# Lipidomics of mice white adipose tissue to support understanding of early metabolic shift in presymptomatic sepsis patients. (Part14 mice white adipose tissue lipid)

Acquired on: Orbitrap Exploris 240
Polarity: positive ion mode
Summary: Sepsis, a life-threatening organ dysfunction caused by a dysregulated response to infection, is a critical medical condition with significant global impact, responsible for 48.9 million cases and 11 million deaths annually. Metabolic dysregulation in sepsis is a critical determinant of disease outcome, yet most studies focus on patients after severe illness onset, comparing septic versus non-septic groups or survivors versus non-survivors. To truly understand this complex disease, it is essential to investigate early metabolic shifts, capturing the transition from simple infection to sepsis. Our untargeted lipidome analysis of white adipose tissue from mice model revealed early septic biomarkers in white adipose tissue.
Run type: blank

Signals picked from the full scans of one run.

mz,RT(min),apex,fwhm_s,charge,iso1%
611.185,13.85,1.2e5,46,-,-
1011.289,13.85,7.4e4,3,-,-
615.456,13.85,5.9e4,13,-,-
978.833,13.86,1.2e5,7,1,60
624.138,13.86,6.0e4,5,-,-
327.201,13.87,1.3e5,173,-,-
720.538,13.87,1.0e5,21,-,-
656.582,13.87,8.1e4,34,1,53
953.582,13.87,5.1e4,20,-,-
950.802,13.88,2.0e5,5,1,65
756.634,13.88,1.6e5,21,1,62
922.770,13.88,1.4e5,9,1,68
955.758,13.88,9.4e4,5,-,-
803.590,13.88,8.1e4,10,-,-
728.602,13.88,8.0e4,43,-,-
595.372,13.88,5.8e4,24,-,-
604.790,13.88,5.5e4,8,-,-
914.346,13.88,5.4e4,7,-,-
497.424,13.88,4.8e4,17,-,-
628.551,13.89,2.1e5,11,1,43
684.613,13.89,1.1e5,14,1,46
1006.866,13.89,9.6e4,7,-,-
927.729,13.89,8.6e4,9,-,-
477.302,13.89,7.9e4,24,-,-
702.214,13.89,7.1e4,13,-,-
818.099,13.89,4.8e4,5,-,-
685.204,13.90,1.9e5,59,-,-
701.192,13.90,8.1e4,16,-,-
856.635,13.90,7.1e4,9,-,-
649.480,13.90,6.8e4,8,-,-
251.047,13.90,6.7e4,79,-,-
955.705,13.90,6.5e4,14,-,-
673.414,13.90,5.4e4,6,-,-
355.070,13.90,4.7e4,7,-,-
820.599,13.90,4.7e4,5,-,-
668.619,13.92,2.0e5,46,-,-
1282.312,13.92,6.9e4,5,-,-
909.555,13.92,5.9e4,9,-,-
670.597,13.92,5.7e4,6,-,-
882.645,13.92,4.9e4,4,-,-
1057.277,13.93,1.5e5,4,-,-
1060.275,13.93,6.9e4,3,-,-
593.442,13.93,5.7e4,10,-,-
810.705,13.93,5.5e4,9,-,-
911.665,13.93,5.4e4,7,-,-
827.604,13.93,5.2e4,9,-,-
825.606,13.93,4.8e4,9,-,-
682.486,13.94,1.9e5,52,-,-
304.896,13.94,1.1e5,215,-,-
721.206,13.94,8.2e4,8,-,-
703.413,13.94,8.1e4,39,-,-
483.409,13.94,8.1e4,86,-,-
236.168,13.94,7.3e4,35,-,-
357.927,13.94,7.1e4,44,-,-
835.616,13.94,6.8e4,5,-,-
1262.377,13.94,6.0e4,3,1,100
201.008,13.94,5.7e4,20,-,-
894.998,13.94,5.5e4,8,-,-
1265.372,13.94,5.5e4,3,-,-
672.491,13.94,5.3e4,13,-,-
541.450,13.94,5.1e4,16,-,-
287.269,13.94,4.9e4,7,-,-
1276.408,13.95,1.7e5,3,1,104
628.381,13.95,1.1e5,26,-,-
665.499,13.95,9.4e4,5,-,-
716.521,13.95,7.8e4,32,-,-
788.579,13.95,6.6e4,5,-,-
868.745,13.95,6.0e4,16,-,-
745.456,13.95,5.3e4,11,-,-
291.253,13.95,5.2e4,53,-,-
1101.312,13.96,6.8e4,11,-,-
210.110,13.96,6.7e4,28,-,-
1007.725,13.96,6.1e4,9,-,-
784.574,13.96,5.6e4,8,-,-
464.431,13.96,5.3e4,12,-,-
669.622,13.97,1.0e5,41,-,-
834.616,13.97,7.4e4,11,-,-
797.928,13.97,7.1e4,14,3,138
985.726,13.97,6.8e4,9,-,-
687.508,13.97,5.8e4,17,-,-
786.576,13.97,5.6e4,5,-,-
752.664,13.97,5.0e4,5,-,-
1014.253,13.97,4.9e4,5,-,-
725.534,13.98,7.6e4,11,-,-
836.958,13.98,7.3e4,49,-,-
681.845,13.98,6.9e4,7,-,-
782.582,13.98,6.5e4,9,-,-
273.167,13.98,5.8e4,18,-,-
307.950,13.98,5.5e4,5,-,-
486.867,13.98,5.2e4,6,-,-
864.632,13.98,4.9e4,5,-,-
321.264,13.99,6.6e4,14,-,-
761.222,13.99,6.0e4,13,-,-
598.629,13.99,5.6e4,10,-,-
597.225,13.99,5.5e4,5,-,-
636.555,13.99,5.1e4,5,-,-
1058.275,14.00,1.6e5,5,1,67
1056.277,14.00,1.4e5,4,-,-
662.833,14.00,8.8e4,52,-,-
636.479,14.00,7.5e4,3,-,-
